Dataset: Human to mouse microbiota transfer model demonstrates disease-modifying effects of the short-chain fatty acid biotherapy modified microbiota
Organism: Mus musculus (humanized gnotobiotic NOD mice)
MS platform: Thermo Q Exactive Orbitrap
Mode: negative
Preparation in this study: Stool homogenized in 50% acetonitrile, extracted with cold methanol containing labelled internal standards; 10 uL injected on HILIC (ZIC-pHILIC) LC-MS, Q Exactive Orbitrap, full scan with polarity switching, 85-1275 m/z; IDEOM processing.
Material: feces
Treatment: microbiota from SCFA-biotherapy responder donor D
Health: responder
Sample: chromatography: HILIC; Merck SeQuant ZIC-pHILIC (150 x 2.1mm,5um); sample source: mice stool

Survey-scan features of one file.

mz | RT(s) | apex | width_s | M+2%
332.2685 | 253 | 2.6e6 | 16 | -
518.3193 | 253 | 2.5e6 | 6 | -
504.3404 | 253 | 2.2e6 | 5 | -
450.2611 | 254 | 2.6e6 | 30 | -
92.0655 | 254 | 1.7e6 | 23 | -
280.2623 | 255 | 2.9e6 | 26 | -
322.2435 | 255 | 2.5e6 | 9 | -
235.1702 | 255 | 2.1e6 | 23 | -
480.3096 | 256 | 2.4e6 | 13 | -
341.1056 | 257 | 2.2e6 | 8 | -
584.3559 | 258 | 2.2e6 | 16 | -
636.5280 | 259 | 1.9e6 | 12 | -
305.1065 | 260 | 2.1e6 | 25 | -
204.0912 | 261 | 2.8e6 | 8 | -
241.1920 | 261 | 1.9e6 | 9 | -
483.2766 | 261 | 1.8e6 | 14 | -
287.6118 | 262 | 2.6e6 | 6 | -
281.6322 | 262 | 2.5e6 | 14 | -
521.4575 | 262 | 2.4e6 | 10 | -
284.6497 | 262 | 1.8e6 | 5 | -
327.2526 | 263 | 2.2e6 | 16 | -
447.3468 | 263 | 2.0e6 | 25 | -
289.1123 | 263 | 1.9e6 | 5 | -
375.2740 | 263 | 1.9e6 | 7 | -
512.3332 | 264 | 2.7e6 | 26 | -
650.3474 | 265 | 2.7e6 | 23 | -
197.1182 | 265 | 2.0e6 | 23 | -
330.1344 | 265 | 1.9e6 | 11 | -
557.3296 | 266 | 2.1e6 | 19 | -
255.1601 | 266 | 1.5e6 | 6 | -
459.3754 | 267 | 2.6e6 | 34 | -
380.1753 | 267 | 1.9e6 | 16 | -
449.3266 | 268 | 2.1e6 | 20 | -
325.1403 | 268 | 1.8e6 | 9 | -
240.2050 | 268 | 1.7e6 | 9 | -
281.2997 | 268 | 2.9e6 | 9 | -
348.6576 | 268 | 2.2e6 | 13 | -
455.3528 | 269 | 1.4e6 | 14 | -
375.2748 | 270 | 2.7e6 | 13 | -
463.3048 | 270 | 1.6e6 | 12 | -
301.1431 | 271 | 2.2e6 | 11 | -
404.2728 | 271 | 1.7e6 | 14 | -
377.1731 | 271 | 1.7e6 | 17 | -
415.1871 | 271 | 1.7e6 | 9 | -
314.2423 | 271 | 1.4e6 | 11 | -
237.1244 | 271 | 1.0e6 | 6 | -
389.2528 | 272 | 2.5e6 | 17 | -
500.2767 | 272 | 2.0e6 | 9 | -
323.1614 | 272 | 1.8e6 | 12 | -
235.1704 | 272 | 1.7e6 | 11 | -
377.2332 | 272 | 1.2e6 | 9 | -
341.1062 | 273 | 2.2e6 | 21 | -
293.0671 | 273 | 2.0e6 | 8 | -
496.2688 | 273 | 1.7e6 | 6 | -
297.2800 | 273 | 1.6e6 | 7 | -
504.3406 | 274 | 2.3e6 | 15 | -
447.3122 | 274 | 1.9e6 | 15 | -
371.2437 | 274 | 1.7e6 | 9 | -
394.2281 | 274 | 1.5e6 | 8 | -
294.6495 | 275 | 2.1e6 | 7 | -
442.2809 | 275 | 1.9e6 | 15 | -
129.0556 | 275 | 1.6e6 | 12 | -
446.2653 | 275 | 1.3e6 | 9 | -
406.2682 | 276 | 2.1e6 | 27 | -
437.2867 | 276 | 1.8e6 | 9 | -
182.0460 | 276 | 1.7e6 | 5 | -
253.0725 | 276 | 1.7e6 | 6 | -
408.2084 | 276 | 1.5e6 | 15 | -
333.1464 | 276 | 1.5e6 | 6 | -
255.1346 | 276 | 1.5e6 | 14 | -
327.2526 | 276 | 1.4e6 | 5 | -
554.3203 | 277 | 1.9e6 | 11 | -
592.3206 | 277 | 1.7e6 | 14 | -
441.1939 | 277 | 1.6e6 | 14 | -
941.5095 | 277 | 1.3e6 | 6 | -
519.3243 | 277 | 2.3e6 | 25 | -
460.2846 | 277 | 2.2e6 | 14 | -
619.2984 | 277 | 2.2e6 | 21 | -
115.0763 | 277 | 2.0e6 | 10 | -
311.1621 | 277 | 1.9e6 | 40 | -
359.1868 | 277 | 1.5e6 | 8 | -
411.1591 | 277 | 1.5e6 | 5 | -
527.3207 | 277 | 1.5e6 | 8 | -
277.0727 | 277 | 1.4e6 | 5 | -
229.1553 | 277 | 1.3e6 | 4 | -
293.1503 | 278 | 2.0e6 | 5 | -
225.1608 | 278 | 1.9e6 | 14 | -
256.0647 | 278 | 1.4e6 | 5 | -
237.1241 | 279 | 1.5e6 | 9 | -
565.3224 | 280 | 2.6e6 | 8 | -
327.1812 | 280 | 2.1e6 | 9 | -
450.2968 | 280 | 2.1e6 | 13 | -
267.1347 | 280 | 1.8e6 | 10 | -
325.2020 | 280 | 1.5e6 | 12 | -
220.0942 | 280 | 1.5e6 | 8 | -
271.1313 | 280 | 1.2e6 | 19 | -
338.1719 | 280 | 1.2e6 | 18 | -
214.6098 | 280 | 1.2e6 | 5 | -
213.1137 | 280 | 9.9e5 | 7 | -
373.2591 | 281 | 3.0e6 | 32 | -
225.1128 | 281 | 2.8e6 | 13 | -
601.2873 | 281 | 2.8e6 | 7 | -
407.2072 | 281 | 2.8e6 | 13 | -
183.1026 | 281 | 2.7e6 | 8 | -
128.0352 | 281 | 2.6e6 | 8 | -
360.2112 | 281 | 2.5e6 | 5 | -
303.1539 | 281 | 2.4e6 | 5 | -
233.1018 | 281 | 2.4e6 | 10 | -
323.6588 | 281 | 2.4e6 | 5 | -
528.2635 | 281 | 2.3e6 | 18 | -
303.2174 | 281 | 2.2e6 | 8 | -
424.2764 | 281 | 2.1e6 | 6 | -
315.1816 | 281 | 2.1e6 | 8 | -
429.2481 | 281 | 2.0e6 | 5 | -
489.2707 | 281 | 2.0e6 | 8 | -
442.1964 | 281 | 1.9e6 | 7 | -
391.2096 | 281 | 1.8e6 | 14 | -
193.1158 | 281 | 1.8e6 | 5 | -
299.1862 | 281 | 1.7e6 | 10 | -
417.2489 | 281 | 1.7e6 | 6 | -
365.1970 | 281 | 1.7e6 | 15 | -
285.2073 | 281 | 1.6e6 | 8 | -
185.1183 | 281 | 1.5e6 | 11 | -
157.0869 | 281 | 1.5e6 | 7 | -
269.1759 | 281 | 1.5e6 | 11 | -
195.1026 | 281 | 1.4e6 | 11 | -
353.1960 | 281 | 1.4e6 | 11 | -
227.1547 | 281 | 1.3e6 | 11 | -
204.0827 | 281 | 1.2e6 | 6 | -
128.0841 | 281 | 1.2e6 | 5 | -
537.3282 | 281 | 1.1e6 | 7 | -
141.0922 | 281 | 8.9e5 | 7 | -
384.5961 | 282 | 2.9e6 | 5 | -
263.6291 | 282 | 2.8e6 | 7 | -
471.2415 | 282 | 2.7e6 | 8 | -
309.1461 | 282 | 2.5e6 | 5 | -
301.2016 | 282 | 2.5e6 | 7 | -
583.2909 | 282 | 2.4e6 | 9 | -
276.1402 | 282 | 2.3e6 | 8 | -
251.6138 | 282 | 2.3e6 | 6 | -
241.1455 | 282 | 2.2e6 | 7 | -
150.0973 | 282 | 2.1e6 | 6 | -
181.5864 | 282 | 1.8e6 | 8 | -
202.1286 | 282 | 1.7e6 | 5 | -
209.1183 | 282 | 1.7e6 | 8 | -
423.2027 | 282 | 1.6e6 | 20 | -
205.0988 | 282 | 1.6e6 | 5 | -
350.6645 | 282 | 1.5e6 | 8 | -
520.8332 | 282 | 1.5e6 | 17 | -
214.0941 | 282 | 1.5e6 | 5 | -
287.6111 | 282 | 1.5e6 | 7 | -
203.1005 | 282 | 1.3e6 | 6 | -
376.1827 | 282 | 1.3e6 | 7 | -
255.1601 | 282 | 1.3e6 | 12 | -
408.1486 | 282 | 1.2e6 | 15 | -
169.0869 | 282 | 1.2e6 | 20 | -
187.0967 | 282 | 1.1e6 | 9 | -
315.1271 | 282 | 1.1e6 | 12 | -
177.1025 | 282 | 1.1e6 | 5 | -
448.2059 | 282 | 1.1e6 | 7 | -
407.1765 | 283 | 3.0e6 | 6 | -
211.0978 | 283 | 2.4e6 | 6 | -
504.2342 | 283 | 2.3e6 | 20 | -
221.6135 | 283 | 1.9e6 | 7 | -
277.1227 | 283 | 1.8e6 | 6 | -
180.5784 | 283 | 9.1e5 | 6 | -
332.1168 | 284 | 1.5e6 | 18 | -
235.1704 | 284 | 1.0e6 | 5 | -
252.5727 | 285 | 1.9e6 | 8 | -
298.6351 | 285 | 1.1e6 | 7 | -
487.3070 | 285 | 1.1e6 | 7 | -
322.2748 | 286 | 7.6e5 | 5 | -
515.2874 | 286 | 2.9e6 | 5 | -
447.3114 | 286 | 9.2e5 | 5 | -
475.3711 | 287 | 1.1e6 | 5 | -
411.1576 | 287 | 9.7e5 | 6 | -
371.2440 | 287 | 8.6e5 | 7 | -
460.2075 | 287 | 8.2e5 | 4 | -
226.1084 | 287 | 7.2e5 | 19 | -
314.2091 | 289 | 1.3e6 | 5 | -
291.0543 | 289 | 1.0e6 | 7 | -
129.0921 | 289 | 9.8e5 | 6 | -
314.1068 | 289 | 9.7e5 | 6 | -
408.2097 | 289 | 8.8e5 | 5 | -
297.0414 | 289 | 8.5e5 | 5 | -
465.3223 | 290 | 3.0e6 | 5 | -
243.1712 | 290 | 3.0e6 | 16 | -
325.1408 | 290 | 2.7e6 | 6 | -
365.2328 | 290 | 2.7e6 | 9 | -
251.1606 | 290 | 2.2e6 | 7 | -
363.1546 | 290 | 1.4e6 | 12 | -
405.2235 | 290 | 1.2e6 | 17 | -
333.1472 | 290 | 1.2e6 | 23 | -
281.2326 | 290 | 1.0e6 | 5 | -
330.2035 | 291 | 3.0e6 | 5 | -
485.2205 | 291 | 2.6e6 | 7 | -
318.1509 | 291 | 2.1e6 | 6 | -
319.1313 | 291 | 2.1e6 | 8 | -
374.1621 | 291 | 2.1e6 | 5 | -
275.1327 | 291 | 2.0e6 | 5 | -
